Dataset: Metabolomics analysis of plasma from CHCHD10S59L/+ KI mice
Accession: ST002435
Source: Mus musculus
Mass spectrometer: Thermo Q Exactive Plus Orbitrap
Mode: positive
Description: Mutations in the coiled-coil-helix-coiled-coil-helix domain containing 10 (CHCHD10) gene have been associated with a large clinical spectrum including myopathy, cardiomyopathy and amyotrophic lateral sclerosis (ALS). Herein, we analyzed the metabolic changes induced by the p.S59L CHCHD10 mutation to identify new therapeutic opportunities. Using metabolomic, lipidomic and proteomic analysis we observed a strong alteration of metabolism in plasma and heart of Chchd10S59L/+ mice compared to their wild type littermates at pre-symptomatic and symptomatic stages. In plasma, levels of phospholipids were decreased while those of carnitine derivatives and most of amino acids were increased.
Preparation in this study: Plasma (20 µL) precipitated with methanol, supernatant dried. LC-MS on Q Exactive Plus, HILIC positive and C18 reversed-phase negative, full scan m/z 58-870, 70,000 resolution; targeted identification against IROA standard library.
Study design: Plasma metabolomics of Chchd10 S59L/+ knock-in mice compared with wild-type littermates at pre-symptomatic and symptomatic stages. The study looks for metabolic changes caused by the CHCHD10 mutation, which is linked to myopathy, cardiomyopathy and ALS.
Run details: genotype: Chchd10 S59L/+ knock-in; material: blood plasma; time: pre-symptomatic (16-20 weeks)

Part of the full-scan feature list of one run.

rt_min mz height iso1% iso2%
1.38 630.463 1.1e6 - -
1.38 383.291 1.1e6 - -
1.38 428.162 1.1e6 - -
1.38 140.107 9.3e5 - -
1.38 375.250 9.1e5 - -
1.38 321.218 9.0e5 - -
1.38 103.055 8.9e5 - -
1.38 644.475 8.8e5 - -
1.38 72.045 8.5e5 - -
1.38 82.066 8.2e5 - -
1.38 481.365 7.8e5 - -
1.38 540.449 7.8e5 - -
1.38 161.096 7.7e5 - -
1.38 798.082 7.6e5 - -
1.38 782.576 7.4e5 95 -
1.38 451.354 7.2e5 - -
1.38 96.081 6.8e5 - -
1.38 600.469 6.5e5 - -
1.38 87.045 6.5e5 - -
1.38 435.359 6.2e5 - -
1.38 557.414 6.1e5 - -
1.38 601.440 5.9e5 - -
1.38 322.239 5.8e5 - -
1.38 77.039 5.7e5 - -
1.38 373.275 5.6e5 - -
1.38 391.152 5.5e5 - -
1.38 245.060 5.5e5 - -
1.38 177.092 5.0e5 - -
1.38 244.118 5.0e5 - -
1.39 369.276 2.2e6 - -
1.39 189.113 2.1e6 - -
1.39 223.053 1.9e6 - -
1.39 327.265 1.9e6 - -
1.39 295.239 1.8e6 - -
1.39 86.061 1.7e6 - -
1.39 330.265 1.6e6 - -
1.39 263.201 1.6e6 - -
1.39 307.239 1.6e6 - -
1.39 426.323 1.4e6 - -
1.39 590.428 1.4e6 59 -
1.39 724.533 1.4e6 - -
1.39 614.485 1.4e6 - -
1.39 157.134 1.3e6 - -
1.39 717.525 1.3e6 87 -
1.39 69.071 1.3e6 - -
1.39 556.443 1.3e6 - -
1.39 369.353 1.3e6 - -
1.39 688.504 1.3e6 103 -
1.39 673.499 1.2e6 - -
1.39 402.150 1.2e6 - -
1.39 753.554 1.2e6 50 -
1.39 379.297 1.1e6 - -
1.39 340.213 1.0e6 - -
1.39 395.291 1.0e6 - -
1.39 516.300 9.8e5 - -
1.39 768.560 8.8e5 - -
1.39 247.206 8.8e5 - -
1.39 59.037 8.5e5 - -
1.39 69.034 7.8e5 - -
1.39 710.517 7.6e5 90 -
1.39 252.160 7.0e5 - -
1.39 147.056 6.8e5 - -
1.39 579.428 6.8e5 - -
1.39 379.260 6.5e5 - -
1.39 128.062 6.3e5 - -
1.39 790.574 6.3e5 - -
1.39 606.112 6.3e5 - -
1.39 178.123 6.1e5 - -
1.39 287.046 5.8e5 - -
1.39 811.597 5.4e5 - -
1.39 270.171 5.3e5 - -
1.39 494.360 5.2e5 - -
1.39 59.037 5.0e5 - -
1.39 367.271 4.6e5 - -
1.39 313.249 2.3e6 18 -
1.39 367.261 2.0e6 - -
1.39 280.228 1.8e6 - -
1.39 746.546 1.7e6 75 -
1.39 159.102 1.4e6 - -
1.39 110.097 1.4e6 - -
1.39 659.483 1.3e6 - -
1.39 264.233 1.3e6 - -
1.39 276.197 1.2e6 - -
1.39 615.456 1.2e6 - -
1.39 259.170 1.2e6 - -
1.39 739.538 9.6e5 111 -
1.39 552.406 8.9e5 - -
1.39 363.265 8.9e5 - -
1.39 283.239 8.8e5 - -
1.39 608.448 8.7e5 - -
1.39 431.170 8.5e5 - -
1.39 337.249 7.7e5 - -
1.39 113.097 7.5e5 - -
1.39 205.042 7.3e5 - -
1.39 256.155 6.3e5 - -
1.39 564.321 5.8e5 - -
1.39 268.155 5.8e5 - -
1.39 375.262 5.7e5 - -
1.39 542.738 5.1e5 - -
1.39 143.086 4.7e5 - -
1.39 324.078 4.6e5 - -
1.39 278.213 4.4e5 - -
1.39 603.537 1.8e6 32 -
1.39 242.076 1.7e6 - -
1.39 625.521 1.6e6 46 -
1.39 322.202 1.6e6 - -
1.39 319.203 1.6e6 - -
1.39 283.075 1.5e6 - -
1.39 630.554 1.2e6 - -
1.39 227.176 9.9e5 - -
1.39 658.511 8.5e5 - -
1.39 634.454 8.1e5 - -
1.39 637.972 7.8e5 - -
1.39 226.085 7.0e5 - -
1.39 356.255 6.9e5 - -
1.39 804.589 6.9e5 159 -
1.39 369.287 6.1e5 - -
1.39 410.267 5.7e5 - -
1.39 194.118 5.6e5 - -
1.39 602.524 5.5e5 - -
1.39 623.505 5.3e5 - -
1.40 599.505 2.4e6 54 -
1.40 363.205 1.8e6 - -
1.40 128.107 1.8e6 - -
1.40 397.271 1.8e6 33 -
1.40 211.114 1.1e6 - -
1.40 212.129 8.5e5 - -
1.40 224.129 7.7e5 - -
1.40 361.248 7.1e5 - -
1.40 403.294 6.1e5 - -
1.40 595.773 5.5e5 154 -
1.40 319.122 4.9e5 - -
1.40 104.356 4.7e5 - -
1.40 294.207 2.2e6 32 -
1.40 601.520 8.0e5 - -
1.40 575.505 7.2e5 - -
1.40 279.138 7.1e5 - -
1.40 485.291 6.7e5 - -
1.40 185.118 5.6e5 - -
1.40 468.380 5.0e5 - -
1.40 225.050 5.0e5 - -
1.40 371.255 4.2e5 - -
1.41 141.959 1.2e6 - -
1.41 310.202 7.4e5 - -
1.41 258.098 6.6e5 - -
1.41 277.181 6.5e5 - -
1.41 206.118 3.5e5 - -
1.41 139.076 2.6e6 - -
1.41 383.303 1.4e6 - -
1.41 127.076 8.2e5 - -
1.41 245.159 3.5e5 - -
1.42 333.216 2.3e6 - -
1.42 299.234 1.0e6 - -
1.42 207.077 4.3e5 - -
1.42 349.211 1.7e6 - -
1.42 247.108 6.3e5 - -
1.42 292.192 5.0e5 - -
1.42 238.100 4.6e5 - -
1.43 93.071 1.5e6 - -
1.43 361.211 1.1e6 - -
1.43 315.192 1.0e6 - -
1.43 365.242 8.6e5 - -
1.43 213.095 1.4e6 - -
1.43 283.130 9.4e5 21 -
1.43 133.069 4.9e5 - -
1.43 144.102 1.9e6 - -
1.43 276.164 6.4e5 - -
1.43 106.066 4.0e5 - -
1.43 193.144 3.9e5 - -
1.43 169.086 3.5e5 - -
1.44 253.087 1.1e6 - -
1.44 130.025 5.1e5 - -
1.44 130.159 4.0e5 - -
1.44 104.046 3.8e5 - -
1.45 174.113 2.4e6 13 -
1.45 759.516 5.7e5 37 -
1.45 147.052 5.3e5 - -
1.45 144.983 4.6e5 - -
1.45 391.285 4.1e5 - -
1.45 131.050 4.0e5 - -
1.45 125.116 1.7e6 - -
1.45 125.060 1.2e6 - -
1.45 631.935 4.9e5 - -
1.45 150.092 4.4e5 - -
1.46 138.092 6.6e5 - -
1.46 379.222 5.8e5 - -
1.46 155.082 4.5e5 - -
1.46 383.266 3.6e5 - -
1.47 454.365 3.4e5 - -
1.47 233.186 2.1e6 - -
1.48 409.190 6.2e5 - -
1.48 232.155 4.2e5 - -
1.48 131.071 3.5e5 - -
1.48 74.061 8.2e5 - -
1.49 329.244 2.6e6 23 -
1.49 297.145 7.4e5 - -
1.49 200.165 3.5e5 - -
1.50 265.165 8.5e5 - -
1.50 351.227 5.1e5 - -
1.50 201.066 3.6e5 - -
